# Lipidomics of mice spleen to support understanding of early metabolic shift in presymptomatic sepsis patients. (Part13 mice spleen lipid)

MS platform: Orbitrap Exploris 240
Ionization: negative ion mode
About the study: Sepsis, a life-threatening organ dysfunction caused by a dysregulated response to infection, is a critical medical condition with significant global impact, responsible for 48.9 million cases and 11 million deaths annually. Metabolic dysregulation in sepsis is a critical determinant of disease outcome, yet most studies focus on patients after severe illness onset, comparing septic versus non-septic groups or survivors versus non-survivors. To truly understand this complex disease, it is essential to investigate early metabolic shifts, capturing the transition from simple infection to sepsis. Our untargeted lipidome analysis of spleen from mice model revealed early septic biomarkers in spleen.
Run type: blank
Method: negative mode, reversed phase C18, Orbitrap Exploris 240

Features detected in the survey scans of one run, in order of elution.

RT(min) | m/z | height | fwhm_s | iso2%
1.52 | 212.882 | 2.2e4 | 28 | -
1.52 | 297.003 | 2.2e4 | 14 | -
1.52 | 510.803 | 2.1e4 | 17 | -
1.53 | 635.109 | 3.6e4 | 7 | -
1.53 | 421.841 | 3.5e4 | 69 | -
1.53 | 551.799 | 3.4e4 | 49 | -
1.53 | 473.852 | 2.3e4 | 5 | -
1.53 | 211.831 | 2.1e4 | 7 | -
1.53 | 218.778 | 2.1e4 | 9 | -
1.54 | 700.804 | 5.3e4 | 20 | -
1.54 | 505.137 | 2.7e4 | 30 | -
1.54 | 514.164 | 2.2e4 | 44 | -
1.55 | 616.839 | 2.4e4 | 38 | -
1.55 | 298.156 | 2.4e4 | 32 | -
1.56 | 257.955 | 3.7e4 | 32 | -
1.56 | 250.847 | 3.4e4 | 7 | -
1.56 | 706.757 | 2.9e4 | 19 | -
1.56 | 267.848 | 2.7e4 | 23 | -
1.56 | 644.850 | 2.3e4 | 20 | -
1.56 | 459.859 | 2.1e4 | 24 | -
1.57 | 457.879 | 2.4e4 | 20 | -
1.57 | 435.875 | 2.2e4 | 12 | -
1.57 | 571.852 | 2.1e4 | 8 | -
1.61 | 366.911 | 2.3e4 | 8 | -
1.64 | 700.021 | 3.9e4 | 9 | 77
1.64 | 638.769 | 2.9e4 | 6 | -
1.64 | 359.973 | 2.4e4 | 23 | -
1.65 | 308.935 | 3.2e4 | 30 | -
1.65 | 712.772 | 2.2e4 | 24 | -
1.65 | 344.885 | 2.2e4 | 22 | -
1.66 | 289.938 | 4.0e4 | 18 | -
1.72 | 637.052 | 2.7e4 | 6 | -
1.72 | 634.762 | 2.2e4 | 14 | -
1.72 | 526.849 | 2.1e4 | 7 | -
1.75 | 454.840 | 2.2e4 | 12 | -
1.76 | 410.899 | 3.3e4 | 15 | -
1.78 | 234.912 | 2.3e4 | 10 | -
1.79 | 473.073 | 5.4e4 | 4 | -
1.79 | 648.790 | 3.1e4 | 23 | -
1.79 | 328.753 | 2.5e4 | 26 | -
1.83 | 318.937 | 2.3e4 | 44 | -
1.83 | 297.908 | 2.1e4 | 32 | -
1.87 | 519.850 | 2.7e4 | 14 | -
1.88 | 208.936 | 2.1e4 | 5 | -
1.89 | 280.941 | 3.2e4 | 9 | -
1.90 | 718.778 | 2.4e4 | 33 | -
1.91 | 323.997 | 2.1e4 | 8 | -
1.92 | 656.807 | 2.1e4 | 6 | -
1.97 | 291.884 | 2.1e4 | 31 | -
1.98 | 508.816 | 3.3e4 | 49 | -
1.98 | 706.758 | 2.8e4 | 27 | -
1.98 | 457.879 | 2.7e4 | 14 | -
1.98 | 244.849 | 2.2e4 | 13 | -
1.98 | 320.876 | 2.1e4 | 4 | -
1.99 | 720.011 | 3.8e4 | 4 | -
2.00 | 683.006 | 5.6e4 | 3 | -
2.00 | 685.004 | 4.1e4 | 4 | -
2.00 | 318.852 | 3.8e4 | 10 | -
2.00 | 223.029 | 3.5e4 | 5 | -
2.00 | 359.871 | 2.3e4 | 6 | -
2.00 | 637.052 | 2.2e4 | 12 | -
2.01 | 695.976 | 4.8e4 | 5 | -
2.01 | 239.060 | 4.3e4 | 4 | -
2.01 | 719.091 | 3.6e4 | 5 | -
2.01 | 695.110 | 3.4e4 | 3 | -
2.01 | 522.827 | 2.1e4 | 9 | -
2.03 | 341.913 | 5.4e4 | 107 | -
2.03 | 660.825 | 2.3e4 | 14 | -
2.03 | 208.937 | 2.2e4 | 5 | -
2.06 | 324.942 | 2.9e4 | 7 | -
2.06 | 618.786 | 2.8e4 | 5 | -
2.06 | 221.850 | 2.1e4 | 6 | -
2.07 | 388.874 | 4.2e4 | 50 | -
2.07 | 453.842 | 2.2e4 | 41 | -
2.08 | 644.787 | 3.1e4 | 26 | -
2.09 | 492.898 | 2.2e4 | 9 | -
2.12 | 212.911 | 2.7e4 | 45 | -
2.14 | 319.889 | 3.7e4 | 34 | -
2.15 | 336.931 | 3.1e4 | 31 | -
2.15 | 441.892 | 2.2e4 | 24 | -
2.15 | 304.926 | 2.2e4 | 8 | -
2.16 | 515.114 | 3.1e4 | 9 | -
2.17 | 320.849 | 2.9e4 | 36 | -
2.17 | 445.239 | 2.5e4 | 3 | -
2.17 | 603.809 | 2.4e4 | 20 | -
2.18 | 458.129 | 2.7e4 | 8 | -
2.18 | 314.854 | 2.2e4 | 35 | -
2.21 | 238.871 | 2.6e4 | 12 | -
2.21 | 616.840 | 2.4e4 | 11 | -
2.22 | 424.843 | 3.2e4 | 7 | -
2.22 | 440.909 | 2.4e4 | 43 | -
2.22 | 391.872 | 2.3e4 | 11 | -
2.23 | 208.936 | 2.3e4 | 8 | -
2.23 | 644.850 | 2.2e4 | 5 | -
2.24 | 225.002 | 2.7e4 | 44 | -
2.24 | 522.847 | 2.7e4 | 6 | -
2.28 | 473.851 | 2.3e4 | 46 | -
2.28 | 487.194 | 2.2e4 | 3 | -
2.31 | 362.934 | 2.6e4 | 20 | -
2.31 | 687.774 | 2.2e4 | 8 | -
